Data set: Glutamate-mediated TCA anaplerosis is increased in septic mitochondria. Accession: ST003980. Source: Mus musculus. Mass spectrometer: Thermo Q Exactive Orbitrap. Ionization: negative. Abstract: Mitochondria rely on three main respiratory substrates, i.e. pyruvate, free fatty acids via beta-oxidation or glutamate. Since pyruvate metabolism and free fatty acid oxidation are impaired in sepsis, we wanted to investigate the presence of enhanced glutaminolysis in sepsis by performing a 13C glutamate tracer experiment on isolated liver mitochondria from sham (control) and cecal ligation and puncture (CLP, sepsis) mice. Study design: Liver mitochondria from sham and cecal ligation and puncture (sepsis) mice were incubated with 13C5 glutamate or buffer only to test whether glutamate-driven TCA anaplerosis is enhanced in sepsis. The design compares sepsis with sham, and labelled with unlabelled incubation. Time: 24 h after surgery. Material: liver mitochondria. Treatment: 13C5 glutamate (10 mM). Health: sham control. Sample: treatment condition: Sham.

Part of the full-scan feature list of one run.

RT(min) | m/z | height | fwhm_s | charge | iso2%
0.89 | 201.026 | 6.9e6 | 16 | 1 | 14
0.96 | 141.017 | 8.5e6 | 5 | - | -
0.96 | 145.099 | 7.6e6 | 2 | - | -
1.00 | 180.088 | 2.3e7 | 11 | 1 | 1
1.05 | 145.099 | 4.8e6 | 5 | - | -
1.11 | 217.004 | 6.1e6 | 11 | 1 | 1
1.36 | 242.081 | 9.4e6 | 2 | 1 | 1
1.37 | 316.117 | 9.5e6 | 4 | 1 | 2
1.38 | 214.049 | 1.4e7 | 4 | 1 | 1
1.39 | 145.062 | 1.0e7 | 4 | 1 | 1
1.40 | 145.062 | 9.8e6 | 2 | 1 | 1
1.40 | 216.100 | 4.9e6 | 4 | 1 | 1
1.40 | 124.008 | 4.8e6 | 4 | 1 | 5
1.42 | 189.089 | 6.2e6 | 3 | 1 | -
1.42 | 179.057 | 5.6e6 | 4 | 1 | 2
1.45 | 377.086 | 1.1e7 | 21 | 1 | 30
1.45 | 460.168 | 8.5e6 | 2 | 1 | -
1.45 | 507.196 | 4.9e6 | 2 | - | -
1.45 | 531.206 | 4.9e6 | 2 | - | -
1.47 | 75.916 | 5.9e7 | 2 | - | -
1.47 | 76.028 | 1.8e7 | 3 | - | -
1.47 | 89.024 | 7.2e6 | 3 | 1 | -
1.48 | 341.109 | 1.1e9 | 8 | 1 | 2
1.48 | 683.225 | 9.5e8 | 7 | 1 | 8
1.48 | 401.131 | 3.2e8 | 9 | 1 | 3
1.48 | 75.916 | 6.7e7 | 2 | - | -
1.48 | 1025.332 | 3.0e7 | 11 | 1 | 14
1.48 | 387.115 | 2.1e7 | 6 | 1 | 3
1.48 | 743.245 | 1.6e7 | 11 | 1 | 9
1.50 | 75.916 | 5.8e7 | 2 | - | -
1.50 | 76.028 | 1.6e7 | 2 | - | -
1.54 | 550.182 | 3.3e8 | 13 | 1 | 4
1.55 | 75.917 | 2.5e7 | 10 | - | -
1.55 | 76.028 | 6.7e6 | 10 | - | -
1.58 | 892.292 | 3.0e7 | 16 | 1 | 11
1.59 | 210.061 | 7.6e6 | 25 | 1 | -
1.60 | 209.069 | 1.3e7 | 25 | 1 | 5
1.72 | 75.917 | 1.6e7 | 7 | - | -
1.74 | 75.917 | 1.0e7 | 2 | - | -
1.83 | 208.065 | 1.7e8 | 25 | - | -
1.83 | 212.075 | 5.0e6 | 4 | - | -
1.97 | 212.075 | 5.0e6 | 6 | - | -
2.11 | 212.076 | 5.2e6 | 15 | - | -
2.11 | 683.225 | 5.2e6 | 4 | 1 | 7
2.31 | 212.076 | 5.1e6 | 7 | - | -
2.44 | 130.088 | 8.5e6 | 3 | - | -
2.53 | 130.088 | 1.0e7 | 3 | - | -
2.53 | 212.076 | 5.3e6 | 8 | - | -
2.66 | 130.088 | 1.1e7 | 4 | - | -
2.67 | 212.076 | 5.4e6 | 11 | - | -
2.71 | 130.088 | 1.2e7 | 13 | - | -
2.85 | 212.076 | 5.5e6 | 9 | - | -
2.93 | 212.076 | 5.9e6 | 4 | - | -
2.98 | 212.076 | 5.1e6 | 2 | - | -
3.05 | 212.076 | 5.4e6 | 6 | - | -
3.12 | 212.076 | 5.6e6 | 4 | - | -
3.26 | 212.076 | 6.3e6 | 7 | - | -
3.34 | 212.076 | 6.2e6 | 11 | - | -
3.65 | 208.065 | 2.2e8 | 2 | 1 | -
3.70 | 212.075 | 6.7e6 | 34 | - | -
3.72 | 209.068 | 3.5e7 | 5 | - | -
3.72 | 79.957 | 5.6e6 | 3 | - | -
3.74 | 79.957 | 6.6e6 | 3 | - | -
3.75 | 79.957 | 6.3e6 | 3 | - | -
3.76 | 209.068 | 4.2e7 | 2 | - | -
3.84 | 79.957 | 8.0e6 | 6 | - | -
3.88 | 208.069 | 1.1e7 | 11 | - | -
3.89 | 79.957 | 8.2e6 | 2 | - | -
3.93 | 209.068 | 5.4e7 | 3 | - | -
3.97 | 417.138 | 4.0e7 | 30 | - | -
3.98 | 79.957 | 1.1e7 | 5 | - | -
4.01 | 208.065 | 7.8e8 | 29 | 1 | 5
4.01 | 418.142 | 6.0e6 | 31 | - | -
4.02 | 79.957 | 1.1e7 | 5 | - | -
4.08 | 208.060 | 5.1e6 | 3 | - | -
4.11 | 209.068 | 5.4e7 | 12 | - | -
4.11 | 79.957 | 9.3e6 | 9 | - | -
4.17 | 212.075 | 7.4e6 | 15 | - | -
4.30 | 151.063 | 7.6e6 | 2 | - | -
4.33 | 141.017 | 5.1e6 | 4 | 1 | -
4.37 | 151.063 | 1.5e7 | 5 | - | -
4.39 | 212.076 | 7.3e6 | 10 | - | -
4.62 | 133.052 | 6.5e6 | 4 | - | -
4.65 | 151.063 | 4.7e7 | 11 | - | -
4.76 | 151.063 | 5.0e7 | 8 | - | -
4.76 | 133.052 | 8.9e6 | 3 | - | -
4.83 | 133.052 | 9.5e6 | 5 | - | -
4.92 | 133.052 | 9.8e6 | 4 | - | -
4.93 | 151.063 | 5.6e7 | 10 | - | -
4.93 | 212.076 | 8.0e6 | 66 | - | -
4.97 | 151.063 | 6.7e7 | 5 | - | -
4.99 | 133.052 | 1.2e7 | 8 | - | -
5.09 | 133.052 | 1.0e7 | 2 | - | -
5.10 | 151.063 | 6.2e7 | 10 | - | -
5.14 | 133.052 | 1.1e7 | 6 | - | -
5.23 | 151.063 | 6.5e7 | 5 | - | -
5.28 | 201.125 | 5.7e6 | 17 | - | -
5.28 | 106.070 | 4.8e6 | 23 | - | -
5.32 | 106.070 | 5.5e6 | 4 | - | -
5.37 | 133.052 | 1.6e7 | 2 | - | -
5.37 | 106.070 | 6.2e6 | 5 | - | -
5.40 | 151.063 | 1.0e8 | 13 | - | -
5.47 | 106.070 | 6.9e6 | 3 | - | -
5.52 | 133.052 | 2.1e7 | 9 | - | -
5.54 | 151.063 | 9.1e7 | 2 | - | -
5.57 | 133.052 | 2.0e7 | 2 | - | -
5.58 | 151.063 | 1.1e8 | 14 | - | -
5.64 | 106.070 | 6.9e6 | 3 | - | -
5.66 | 151.063 | 1.1e8 | 4 | - | -
5.66 | 106.070 | 6.8e6 | 3 | - | -
5.70 | 133.052 | 1.9e7 | 6 | - | -
5.72 | 106.070 | 6.5e6 | 2 | - | -
5.76 | 106.070 | 7.1e6 | 5 | - | -
5.79 | 151.063 | 9.2e7 | 4 | - | -
5.81 | 212.076 | 5.6e6 | 19 | - | -
5.82 | 151.063 | 1.1e8 | 4 | - | -
5.82 | 106.070 | 7.1e6 | 5 | - | -
5.86 | 212.076 | 5.7e6 | 3 | - | -
5.87 | 133.052 | 2.1e7 | 4 | - | -
5.90 | 106.070 | 8.5e6 | 5 | - | -
5.95 | 133.052 | 2.8e7 | 7 | - | -
5.96 | 151.063 | 1.4e8 | 8 | - | -
5.96 | 150.060 | 5.0e6 | 31 | - | -
6.02 | 106.070 | 1.3e7 | 4 | - | -
6.04 | 106.070 | 2.1e7 | 2 | - | -
6.05 | 133.052 | 1.0e8 | 3 | - | -
6.05 | 106.070 | 2.6e7 | 3 | - | -
6.05 | 150.060 | 1.6e7 | 3 | - | -
6.05 | 151.063 | 4.7e8 | 2 | - | -
6.07 | 106.070 | 5.1e7 | 2 | - | -
6.08 | 303.133 | 1.5e7 | 3 | - | -
6.09 | 151.063 | 7.3e8 | 5 | 1 | 1
6.11 | 133.052 | 1.5e8 | 6 | 1 | 1
6.11 | 106.070 | 9.5e7 | 4 | 1 | 1
6.11 | 150.060 | 2.6e7 | 7 | - | -
6.11 | 132.049 | 5.0e6 | 9 | - | -
6.14 | 106.070 | 7.1e7 | 4 | - | -
6.14 | 212.076 | 5.2e6 | 3 | - | -
6.15 | 106.070 | 6.2e7 | 6 | - | -
6.16 | 133.052 | 1.1e8 | 5 | - | -
6.20 | 212.076 | 5.5e6 | 97 | - | -
6.23 | 151.063 | 2.5e8 | 4 | - | -
6.27 | 106.070 | 1.0e7 | 8 | - | -
6.32 | 325.115 | 9.6e6 | 20 | - | -
6.41 | 133.052 | 1.1e7 | 12 | - | -
6.48 | 173.045 | 7.3e6 | 43 | - | -
6.48 | 141.017 | 5.5e6 | 8 | - | -
6.52 | 132.031 | 4.9e6 | 6 | 1 | -
6.61 | 141.017 | 6.7e6 | 4 | - | -
6.69 | 133.052 | 5.0e6 | 5 | - | -
6.71 | 151.063 | 2.7e7 | 6 | - | -
6.81 | 151.063 | 2.1e7 | 8 | - | -
6.86 | 251.104 | 4.9e6 | 13 | 1 | -
6.92 | 151.063 | 1.6e7 | 4 | - | -
6.97 | 151.063 | 1.5e7 | 3 | - | -
7.05 | 141.017 | 1.2e7 | 7 | - | -
7.08 | 141.017 | 1.2e7 | 2 | - | -
7.14 | 141.017 | 1.1e7 | 7 | - | -
7.25 | 151.063 | 1.2e7 | 13 | - | -
7.33 | 141.017 | 1.3e7 | 10 | - | -
7.43 | 151.063 | 1.0e7 | 7 | - | -
7.50 | 141.017 | 1.5e7 | 11 | - | -
7.52 | 151.063 | 9.2e6 | 4 | - | -
7.72 | 141.017 | 1.5e7 | 2 | - | -
7.81 | 141.017 | 1.6e7 | 4 | - | -
7.89 | 235.109 | 1.6e7 | 10 | 1 | 1
7.90 | 141.017 | 1.6e7 | 7 | - | -
7.98 | 221.094 | 1.1e7 | 10 | - | -
7.99 | 251.104 | 7.5e6 | 9 | 1 | 1
8.00 | 141.017 | 1.6e7 | 3 | - | -
8.08 | 134.047 | 2.4e7 | 6 | 1 | -
8.10 | 134.047 | 3.3e7 | 5 | 1 | -
8.10 | 326.111 | 1.4e7 | 5 | 1 | 1
8.10 | 266.090 | 5.4e6 | 5 | 1 | -
8.15 | 141.017 | 1.9e7 | 17 | - | -
8.15 | 217.004 | 5.4e6 | 113 | - | -
8.22 | 231.099 | 1.9e7 | 8 | 1 | 1
8.30 | 265.120 | 1.1e7 | 7 | 1 | 1
8.32 | 324.094 | 6.9e6 | 7 | 1 | 2
8.34 | 141.017 | 1.8e7 | 10 | - | -
8.45 | 245.115 | 2.7e7 | 7 | 1 | 1
8.45 | 235.109 | 7.9e6 | 7 | 1 | 1
8.45 | 250.132 | 5.9e6 | 7 | 1 | 1
8.45 | 103.040 | 5.2e6 | 4 | - | -
8.49 | 141.017 | 1.7e7 | 13 | - | -
8.50 | 245.044 | 2.7e7 | 5 | 1 | 2
8.59 | 78.959 | 5.6e6 | 3 | - | -
8.61 | 96.970 | 1.6e7 | 2 | - | -
8.62 | 78.959 | 1.1e7 | 2 | - | -
8.65 | 96.970 | 3.0e7 | 6 | - | -
8.67 | 141.017 | 1.0e7 | 4 | - | -
8.68 | 78.959 | 1.6e7 | 6 | - | -
8.69 | 103.040 | 6.2e6 | 8 | - | -
8.70 | 122.907 | 6.6e6 | 2 | - | -
8.71 | 141.017 | 1.4e7 | 4 | - | -
8.74 | 432.049 | 9.1e6 | 4 | 1 | 2
8.74 | 103.040 | 5.1e6 | 4 | - | -
8.79 | 197.808 | 4.9e6 | 2 | 1 | 45
8.80 | 338.110 | 1.9e7 | 5 | 1 | 2
8.86 | 89.025 | 7.4e6 | 7 | 1 | -
8.86 | 96.970 | 5.0e6 | 19 | - | -
8.88 | 141.017 | 1.5e7 | 2 | - | -
8.88 | 139.081 | 7.6e6 | 2 | - | -
8.89 | 133.052 | 3.0e7 | 4 | - | -
8.89 | 203.083 | 4.8e6 | 4 | 1 | -
8.91 | 139.081 | 8.2e6 | 5 | - | -
8.92 | 141.017 | 1.6e7 | 3 | - | -
8.94 | 133.052 | 6.8e7 | 3 | - | -
8.96 | 103.040 | 8.3e6 | 10 | - | -
8.96 | 215.056 | 6.5e6 | 9 | - | -
8.97 | 133.052 | 6.5e7 | 5 | 1 | 1
9.02 | 103.040 | 7.9e6 | 3 | - | -
9.05 | 103.040 | 9.7e6 | 5 | - | -
9.09 | 264.110 | 1.6e7 | 8 | 1 | 1
9.09 | 286.092 | 7.5e6 | 8 | 1 | 1
9.12 | 103.040 | 9.6e6 | 2 | - | -
9.14 | 103.040 | 1.0e7 | 2 | - | -
9.16 | 141.017 | 2.4e7 | 21 | - | -
9.17 | 103.040 | 1.1e7 | 15 | - | -
9.18 | 141.017 | 2.0e7 | 4 | - | -
9.30 | 141.017 | 2.3e7 | 4 | - | -
9.33 | 103.040 | 1.2e7 | 3 | - | -
9.37 | 141.017 | 2.3e7 | 4 | - | -
9.40 | 141.017 | 2.1e7 | 4 | - | -
9.46 | 110.985 | 5.7e6 | 3 | - | -
9.49 | 141.017 | 2.1e7 | 4 | - | -
9.53 | 110.985 | 1.5e7 | 4 | - | -
9.53 | 78.959 | 1.5e7 | 6 | - | -
9.55 | 103.040 | 1.5e7 | 9 | - | -
9.56 | 306.077 | 2.1e7 | 10 | 1 | 4
9.56 | 328.059 | 5.4e6 | 12 | 1 | 4
9.61 | 110.985 | 1.8e7 | 6 | 1 | 1
9.61 | 78.959 | 1.7e7 | 6 | - | -
9.61 | 103.040 | 1.4e7 | 2 | - | -
9.67 | 110.985 | 1.5e7 | 3 | - | -
9.70 | 110.985 | 9.5e6 | 4 | - | -
9.73 | 103.040 | 1.7e7 | 7 | - | -
9.77 | 110.985 | 7.4e6 | 8 | - | -
9.87 | 141.017 | 2.6e7 | 6 | - | -
9.87 | 185.044 | 5.2e6 | 24 | - | -
9.94 | 141.017 | 2.0e7 | 2 | - | -
9.96 | 141.017 | 2.1e7 | 5 | - | -
10.02 | 141.017 | 2.2e7 | 2 | - | -
10.06 | 141.017 | 2.3e7 | 7 | - | -
10.06 | 185.044 | 4.9e6 | 6 | - | -
10.12 | 103.040 | 1.5e7 | 3 | - | -
10.25 | 141.017 | 2.4e7 | 12 | - | -
10.34 | 103.040 | 2.3e7 | 15 | - | -
10.38 | 141.017 | 2.4e7 | 2 | - | -
10.40 | 103.040 | 2.4e7 | 6 | - | -
10.43 | 141.017 | 2.4e7 | 4 | - | -
10.45 | 141.017 | 2.5e7 | 3 | - | -
10.61 | 103.040 | 2.7e7 | 4 | - | -
10.72 | 245.115 | 7.5e6 | 13 | 1 | -
10.76 | 103.040 | 3.5e7 | 9 | 1 | -
10.76 | 185.044 | 7.3e6 | 90 | 1 | 1
10.78 | 103.040 | 3.0e7 | 2 | - | -
10.80 | 103.040 | 2.4e7 | 13 | - | -
10.87 | 141.017 | 2.3e7 | 3 | - | -
10.93 | 141.017 | 2.7e7 | 14 | - | -
11.07 | 103.040 | 3.1e7 | 7 | - | -
11.13 | 103.040 | 3.2e7 | 2 | - | -
11.16 | 103.040 | 3.0e7 | 4 | 1 | -
11.17 | 229.156 | 1.8e7 | 21 | 1 | -
11.17 | 245.115 | 7.2e6 | 14 | 1 | 1
11.21 | 103.040 | 3.3e7 | 3 | 1 | 1
11.21 | 141.017 | 2.5e7 | 12 | - | -
11.26 | 259.131 | 5.3e6 | 13 | 1 | -
11.27 | 103.040 | 3.7e7 | 8 | - | -
11.30 | 141.017 | 2.3e7 | 5 | - | -
11.35 | 103.040 | 3.5e7 | 6 | - | -
11.35 | 141.017 | 2.5e7 | 5 | - | -
11.54 | 103.040 | 3.4e7 | 11 | 1 | -
11.54 | 141.017 | 2.4e7 | 11 | - | -
11.57 | 214.182 | 6.8e6 | 71 | - | -
11.60 | 103.040 | 2.6e7 | 3 | - | -
11.63 | 141.017 | 2.2e7 | 4 | - | -
11.65 | 103.040 | 3.2e7 | 6 | - | -
11.65 | 141.017 | 2.2e7 | 7 | - | -
11.70 | 259.131 | 7.1e6 | 14 | 1 | -
11.71 | 103.040 | 2.6e7 | 4 | - | -
11.76 | 103.040 | 2.4e7 | 2 | - | -
11.78 | 103.040 | 2.6e7 | 23 | - | -
11.80 | 87.045 | 6.2e6 | 4 | - | -
11.92 | 87.045 | 8.2e6 | 3 | - | -
11.95 | 87.045 | 1.1e7 | 6 | - | -
12.03 | 87.045 | 1.2e7 | 5 | - | -
12.11 | 141.017 | 2.3e7 | 11 | - | -
12.11 | 87.045 | 1.5e7 | 9 | - | -
12.15 | 103.040 | 1.8e7 | 16 | - | -
12.27 | 87.045 | 1.8e7 | 11 | - | -
12.29 | 212.076 | 5.1e6 | 3 | - | -
12.31 | 346.057 | 4.8e6 | 10 | 1 | 1
12.32 | 115.921 | 4.8e6 | 9 | - | -
12.33 | 141.017 | 1.9e7 | 3 | - | -
12.37 | 141.017 | 2.0e7 | 3 | - | -
12.39 | 87.045 | 2.0e7 | 2 | - | -
12.39 | 103.040 | 1.1e7 | 3 | - | -
12.41 | 87.045 | 2.2e7 | 4 | - | -
12.41 | 103.040 | 1.1e7 | 9 | - | -
12.45 | 87.045 | 2.5e7 | 5 | - | -
12.47 | 87.045 | 2.7e7 | 4 | - | -
12.51 | 141.017 | 2.0e7 | 4 | - | -
12.54 | 87.045 | 3.1e7 | 6 | - | -
12.63 | 87.045 | 3.3e7 | 5 | - | -
12.63 | 103.040 | 8.8e6 | 2 | - | -
12.67 | 141.017 | 2.0e7 | 2 | - | -
12.68 | 87.045 | 3.2e7 | 4 | - | -
12.68 | 141.017 | 2.2e7 | 3 | - | -
12.72 | 103.040 | 8.9e6 | 4 | - | -
12.75 | 141.017 | 1.9e7 | 4 | - | -
12.75 | 103.040 | 1.1e7 | 4 | - | -
12.77 | 141.017 | 2.1e7 | 4 | - | -
12.79 | 87.045 | 1.8e7 | 2 | - | -
12.79 | 103.040 | 8.3e6 | 8 | - | -
12.83 | 87.045 | 2.5e7 | 5 | - | -
12.85 | 141.017 | 2.0e7 | 12 | - | -
12.90 | 103.040 | 7.0e6 | 2 | - | -
12.92 | 103.040 | 8.0e6 | 5 | - | -
12.94 | 87.045 | 3.1e7 | 6 | 1 | -
13.00 | 141.017 | 1.8e7 | 3 | - | -
13.00 | 103.040 | 7.1e6 | 2 | - | -
13.11 | 87.045 | 3.9e7 | 2 | 1 | -
13.13 | 87.045 | 4.2e7 | 2 | 1 | -
13.14 | 259.131 | 1.6e7 | 11 | 1 | 1
13.14 | 103.040 | 7.8e6 | 18 | - | -
13.16 | 87.045 | 4.1e7 | 3 | - | -
13.18 | 87.045 | 4.1e7 | 4 | - | -
13.20 | 87.045 | 3.9e7 | 2 | - | -
13.23 | 141.017 | 1.8e7 | 12 | - | -
13.27 | 87.045 | 4.5e7 | 3 | 1 | -
13.32 | 141.017 | 1.9e7 | 7 | - | -
13.35 | 87.045 | 4.2e7 | 5 | - | -
13.35 | 103.040 | 7.5e6 | 3 | - | -
13.36 | 87.045 | 4.5e7 | 4 | - | -
13.42 | 141.017 | 1.8e7 | 7 | - | -
13.44 | 87.045 | 3.9e7 | 11 | - | -
13.48 | 103.040 | 7.4e6 | 3 | - | -
13.49 | 285.123 | 5.8e6 | 9 | - | -
13.50 | 212.076 | 6.0e6 | 66 | - | -
13.52 | 189.065 | 9.7e6 | 2 | 2 | -
13.53 | 103.040 | 6.5e6 | 5 | - | -
13.56 | 401.119 | 3.3e7 | 24 | 1 | 2
13.58 | 103.040 | 6.2e6 | 10 | - | -
13.63 | 87.045 | 2.8e7 | 2 | - | -
13.65 | 87.045 | 2.8e7 | 7 | - | -
13.65 | 212.076 | 5.8e6 | 3 | - | -
13.69 | 381.141 | 1.2e7 | 11 | 1 | 1
13.70 | 103.040 | 6.9e6 | 2 | - | -
13.72 | 379.137 | 5.0e8 | 14 | 1 | -
13.76 | 87.045 | 2.2e7 | 3 | - | -
13.76 | 103.040 | 6.1e6 | 3 | - | -
13.80 | 87.045 | 1.9e7 | 3 | - | -
13.80 | 141.017 | 5.6e6 | 4 | - | -
13.83 | 103.040 | 6.6e6 | 7 | - | -
13.84 | 141.017 | 9.1e6 | 2 | - | -
13.87 | 212.076 | 6.2e6 | 13 | - | -
13.91 | 141.017 | 1.4e7 | 5 | - | -
13.91 | 212.076 | 6.3e6 | 3 | - | -
13.93 | 87.045 | 1.8e7 | 5 | - | -
13.93 | 141.017 | 1.5e7 | 2 | - | -
13.99 | 417.084 | 9.5e6 | 12 | 1 | 2
14.01 | 103.040 | 6.0e6 | 4 | - | -
14.06 | 103.040 | 5.8e6 | 2 | - | -
14.08 | 141.017 | 1.6e7 | 4 | - | -
14.15 | 141.017 | 2.0e7 | 12 | - | -
14.15 | 133.015 | 5.8e6 | 4 | 1 | 1
14.17 | 87.045 | 1.2e7 | 4 | - | -
14.21 | 133.015 | 6.5e6 | 5 | - | -
14.23 | 103.040 | 5.9e6 | 7 | - | -
14.25 | 87.045 | 1.1e7 | 4 | - | -
14.25 | 133.015 | 5.9e6 | 6 | - | -
14.28 | 87.045 | 9.6e6 | 2 | - | -
14.32 | 141.017 | 2.0e7 | 7 | - | -
14.33 | 103.040 | 5.5e6 | 3 | - | -
14.35 | 96.960 | 4.9e6 | 7 | - | -
14.39 | 141.017 | 1.8e7 | 2 | - | -
14.48 | 87.045 | 9.3e6 | 4 | - | -
14.52 | 103.040 | 6.1e6 | 15 | - | -
14.56 | 96.960 | 7.3e6 | 12 | - | -
14.59 | 293.152 | 5.1e6 | 11 | 1 | 1
14.61 | 87.045 | 8.4e6 | 4 | - | -
14.64 | 96.960 | 9.0e6 | 7 | - | -
14.68 | 141.017 | 1.8e7 | 8 | - | -
14.68 | 87.045 | 7.9e6 | 6 | - | -
14.77 | 141.017 | 1.7e7 | 4 | - | -
14.81 | 87.045 | 7.7e6 | 14 | - | -
14.93 | 141.017 | 1.7e7 | 9 | - | -
14.93 | 103.040 | 6.1e6 | 17 | - | -
15.00 | 141.017 | 1.6e7 | 11 | - | -
15.00 | 96.960 | 1.5e7 | 5 | - | -
15.01 | 87.045 | 5.6e6 | 2 | - | -
15.02 | 96.960 | 1.4e7 | 2 | - | -
15.09 | 87.045 | 6.3e6 | 2 | - | -
15.16 | 87.045 | 6.5e6 | 6 | - | -
15.19 | 96.960 | 2.1e7 | 16 | 1 | 4
15.24 | 87.045 | 6.6e6 | 5 | - | -
15.24 | 103.040 | 5.5e6 | 6 | - | -
15.28 | 103.040 | 5.2e6 | 2 | - | -
15.31 | 263.141 | 5.7e6 | 15 | 1 | 1
